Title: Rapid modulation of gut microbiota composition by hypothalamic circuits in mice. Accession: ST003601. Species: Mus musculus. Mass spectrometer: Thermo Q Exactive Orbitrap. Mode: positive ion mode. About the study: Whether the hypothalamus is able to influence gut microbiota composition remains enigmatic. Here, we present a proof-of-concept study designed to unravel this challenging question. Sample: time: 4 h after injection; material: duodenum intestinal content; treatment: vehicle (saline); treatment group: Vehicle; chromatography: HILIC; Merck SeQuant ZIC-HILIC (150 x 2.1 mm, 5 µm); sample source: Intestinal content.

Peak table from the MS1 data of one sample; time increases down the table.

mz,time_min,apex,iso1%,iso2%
142.0863,2.72,1.2e5,-,-
430.2946,2.72,1.2e5,-,-
488.2708,2.72,9.4e4,-,-
191.1178,2.72,9.4e4,-,-
360.1756,2.72,7.8e4,-,-
151.0614,2.78,2.0e6,-,-
130.0498,2.78,1.8e6,-,-
331.2045,2.78,1.5e6,16,-
433.2401,2.78,1.0e6,22,-
746.5688,2.78,4.8e5,48,21
300.1913,2.78,3.2e5,-,-
171.0761,2.78,1.9e5,-,-
498.3247,2.78,1.4e5,-,-
438.2694,2.78,1.3e5,-,-
346.1965,2.78,1.2e5,-,-
245.0950,2.78,1.2e5,-,-
110.0200,2.78,5.9e4,-,-
92.0368,2.78,3.7e4,-,-
162.0506,2.83,1.9e6,-,-
659.3390,2.83,9.2e5,41,-
184.0602,2.83,8.6e5,9,-
718.5373,2.83,7.6e5,40,10
228.0863,2.83,6.2e5,-,-
294.2058,2.83,6.0e5,-,-
627.3676,2.83,3.4e5,47,-
518.2814,2.83,2.8e5,-,-
316.1863,2.83,2.3e5,-,-
577.2637,2.83,1.9e5,-,-
510.3282,2.83,1.7e5,-,-
212.0916,2.83,1.0e5,-,-
157.0970,2.83,9.9e4,-,-
335.2116,2.83,8.8e4,-,-
260.1490,2.83,7.5e4,-,-
599.3391,2.83,7.1e4,-,-
116.1070,2.83,5.7e4,-,-
178.1223,2.83,4.6e4,-,-
152.0585,2.83,4.4e4,-,-
140.0706,2.83,4.3e4,-,-
330.2017,2.89,1.5e6,-,-
114.0371,2.89,1.2e6,-,-
